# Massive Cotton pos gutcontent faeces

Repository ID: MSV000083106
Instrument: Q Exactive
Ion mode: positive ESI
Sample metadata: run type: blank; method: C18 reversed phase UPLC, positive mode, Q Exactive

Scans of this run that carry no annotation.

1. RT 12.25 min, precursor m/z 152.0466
69.994 3
79.000 20
79.018 11
88.005 100
91.009 3
97.010 13
100.014 8
111.021 48
115.964 12
133.975 8
138.980 8

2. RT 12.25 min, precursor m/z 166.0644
84.012 20
102.022 45
115.964 9
120.033 15
124.087 4
124.956 6
125.038 8
142.967 100
143.088 3

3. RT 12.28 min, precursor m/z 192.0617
68.983 5
82.014 7
86.993 4
96.996 3
100.025 5
110.009 27
118.984 3
123.964 4
128.020 100
146.030 11
151.035 14

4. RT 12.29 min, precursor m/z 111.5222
79.000 22
79.018 3
79.997 15
88.005 100
89.003 62
97.010 12
98.008 5

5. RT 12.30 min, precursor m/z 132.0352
79.000 20
79.997 14
88.005 100
89.003 69
91.009 3
97.010 15
98.008 9
100.014 8
111.021 10
112.018 7
115.964 13
117.960 9

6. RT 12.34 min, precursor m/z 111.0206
79.000 33
87.004 4
88.005 100
97.010 10

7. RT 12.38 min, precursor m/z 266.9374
156.890 6
174.901 7
184.885 9
185.128 32
192.911 6
194.134 100
202.895 33
203.139 86
212.145 11
220.906 54
225.912 6
226.155 5
238.916 6
243.922 9

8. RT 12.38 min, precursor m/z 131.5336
79.000 28
79.019 5
88.005 100
97.010 11
100.014 4
111.021 5
115.965 20
116.972 3

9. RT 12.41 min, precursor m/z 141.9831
59.931 11
80.876 4
100.957 12
105.897 4
118.968 100
141.983 14

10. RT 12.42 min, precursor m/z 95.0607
62.025 4
63.023 39
71.030 9
72.029 100
83.038 5

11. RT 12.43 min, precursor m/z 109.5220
68.994 4
77.002 4
77.999 100
86.007 3
87.005 100

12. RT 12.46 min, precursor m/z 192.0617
68.983 4
82.014 7
86.993 4
96.996 5
100.025 7
110.009 30
123.965 6
128.020 100
146.030 10
151.035 17
169.035 3

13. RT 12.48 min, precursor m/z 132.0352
79.000 20
79.019 6
79.997 12
88.005 100
89.003 76
91.009 6
97.010 20
98.008 13
111.021 7
112.018 10
115.964 14
116.972 5
117.960 11

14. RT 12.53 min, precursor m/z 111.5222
79.000 22
79.019 3
79.997 15
88.005 100
89.003 63
97.010 13
98.008 8

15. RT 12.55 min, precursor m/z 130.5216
66.997 12
67.935 17
76.002 20
77.999 28
85.007 100
87.005 32
88.010 14
89.940 20
93.037 12
97.016 16
107.951 13
108.023 44
125.961 15
126.972 91

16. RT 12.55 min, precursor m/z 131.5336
79.000 26
79.018 4
88.005 100
97.010 13
100.014 4
111.020 6
115.965 16

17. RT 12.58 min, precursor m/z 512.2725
52.977 6
57.947 6
166.946 13
170.815 6
170.891 7
174.924 6
176.931 7
194.941 96
212.951 29
217.957 100
219.985 7
235.967 20
258.983 10
323.915 8

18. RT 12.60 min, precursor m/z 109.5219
77.002 4
77.999 100
87.005 85
89.009 3

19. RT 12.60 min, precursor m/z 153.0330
79.997 21
88.005 13
89.003 100
91.009 7
98.008 15
100.014 14
101.012 9
111.021 5
111.969 4
112.018 54
117.960 12
130.017 5
135.970 9
140.976 7

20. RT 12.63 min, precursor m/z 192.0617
72.045 3
82.014 8
86.993 4
96.996 4
100.025 8
110.009 30
123.965 7
128.020 100
146.030 11
151.035 15
169.034 4

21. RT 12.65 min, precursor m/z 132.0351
79.000 16
79.997 15
88.005 100
89.002 84
97.010 15
98.008 5
111.021 8
112.018 5
115.964 14
116.972 4
117.960 9

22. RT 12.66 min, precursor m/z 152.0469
69.994 3
79.000 23
79.018 10
88.005 100
91.009 4
97.010 14
100.014 8
111.021 51
115.964 13
133.975 8
138.980 10

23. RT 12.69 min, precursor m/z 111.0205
79.000 39
88.005 100
97.010 10

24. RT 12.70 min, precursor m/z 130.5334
54.034 9
59.917 9
76.002 16
77.999 23
85.007 100
87.004 21
89.940 12
97.015 17
108.023 56
126.972 79

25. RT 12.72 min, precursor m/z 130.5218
50.976 14
67.936 21
76.002 25
77.999 35
81.980 13
85.007 100
87.005 14
88.040 13
97.015 22
102.140 13
108.023 55
113.964 20
125.961 18
126.972 67

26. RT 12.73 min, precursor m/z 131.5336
79.000 21
79.019 5
88.005 100
97.010 8
100.014 3
111.021 5
115.964 16

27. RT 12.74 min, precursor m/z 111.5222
78.999 21
79.997 11
88.005 100
89.003 56
97.010 12
98.008 6

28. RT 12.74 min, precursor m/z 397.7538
86.097 14
117.922 5
163.016 9
172.072 5
182.036 4
313.204 6
317.179 100
318.182 11
335.190 8
338.859 5
358.205 7
375.694 5
382.864 5

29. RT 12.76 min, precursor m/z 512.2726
82.882 5
166.946 9
176.930 5
181.955 5
184.956 5
194.941 83
205.969 6
212.951 36
217.957 100
235.967 16
258.982 9
318.121 5
330.690 5
415.195 6

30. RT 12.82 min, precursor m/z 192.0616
72.045 3
82.014 6
86.993 4
96.996 6
100.025 8
110.009 30
123.965 6
128.019 100
146.030 13
151.035 16
